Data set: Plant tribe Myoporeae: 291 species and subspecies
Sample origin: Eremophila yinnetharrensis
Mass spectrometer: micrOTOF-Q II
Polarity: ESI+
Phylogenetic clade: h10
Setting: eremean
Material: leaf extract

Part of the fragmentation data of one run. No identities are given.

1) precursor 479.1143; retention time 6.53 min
# Intense
317.066
# Moderate
85.028 318.071
# Faint
69.033 81.034 91.041 97.029 99.043 109.026 127.040 145.049 302.037 319.075

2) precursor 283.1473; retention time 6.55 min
# Intense
83.049
# Moderate
79.056 125.060 167.068
# Faint
82.030 84.058 93.068 99.080 107.082 117.075 119.097 121.067 123.079 137.059 149.063 161.084 169.091 181.047 249.163

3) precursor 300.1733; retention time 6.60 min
# Intense
167.070
# Moderate
79.053 83.048 93.071
# Faint
69.029 95.046 107.049 116.083 119.084 121.066 125.058 127.046 133.096 135.082 139.073 149.057 163.073 165.092 168.074 213.111

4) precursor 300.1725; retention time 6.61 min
# Intense
167.071
# Moderate
79.054 83.048 121.062 168.076
# Faint
93.070 97.024 107.045 107.102 111.011 123.119 125.056 137.067 145.062 147.074 149.065 162.083 163.081 181.087 191.073 208.151 212.102 243.035 245.115

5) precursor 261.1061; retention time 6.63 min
# Intense
67.054 79.054 95.049 105.033 105.071 139.075
# Moderate
77.037 83.051 91.055 97.028 121.065 123.042 123.082 124.051 129.069 133.065 137.061 138.065 140.077 156.098 161.060 163.077 169.103 179.076 197.094
# Faint
106.036 151.071 173.095

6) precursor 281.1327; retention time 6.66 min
# Intense
83.049 149.097
# Moderate
105.072 121.065 123.119 167.071 245.119
# Faint
79.055 84.052 91.055 106.073 107.084 108.056 109.099 117.076 119.089 123.039 125.062 131.089 133.063 133.102 135.078 145.065 145.094 149.061 161.053 161.094 212.102

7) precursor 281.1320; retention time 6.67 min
# Intense
83.050
# Moderate
79.054 81.070 91.054 105.072 107.086 109.066 149.096 245.114
# Faint
81.031 84.053 91.985 110.998 117.067 119.084 121.071 131.085 135.080 143.085 145.060 149.058 156.087 157.100 159.114 161.094 162.100 167.075 171.137

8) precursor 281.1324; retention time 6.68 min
# Intense
83.049
# Moderate
105.070 107.085 121.062 149.096 167.072
# Faint
69.036 79.052 81.069 93.069 106.073 109.064 109.100 117.070 119.088 123.119 131.085 133.099 145.064 148.085 150.100 156.090 156.123 161.095 163.079 175.077 183.123 245.114

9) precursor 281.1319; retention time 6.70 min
# Intense
83.049
# Moderate
105.070 107.085 149.096 167.069 245.114
# Faint
79.054 84.048 91.054 93.072 107.051 109.102 117.068 123.084 123.117 143.082 147.074 150.103 151.071 151.116 156.090 157.094 161.095 162.099 169.101 171.115 181.091 246.130

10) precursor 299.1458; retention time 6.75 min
# Intense
83.049 149.096 245.114
# Moderate
81.037 84.051 107.087 109.064 133.061 145.068 151.111 161.099 167.069 247.128
# Faint
81.071 91.060 105.070 121.064 121.092 123.079 131.085 149.059 151.073 157.100 167.117 171.116 183.121 199.104 263.130

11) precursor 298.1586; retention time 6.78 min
# Intense
83.049 149.096 245.117
# Moderate
79.053 81.035 84.052 107.087 109.065 117.071 127.040 133.067 133.102 135.085 167.068 199.110 246.124
# Faint
83.020 91.054 105.073 131.080 148.101 150.098 156.096 158.081 161.090 162.106 163.088 171.113

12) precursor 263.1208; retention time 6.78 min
# Intense
83.049 149.096
# Moderate
79.054 91.056 93.071 105.069 107.084 131.086 133.063 135.077 143.088 145.061 150.100 156.097 161.096 162.102 167.067 185.090 245.117
# Faint
67.052 115.059 119.084 129.067 155.089 159.080 163.121 186.109 246.128
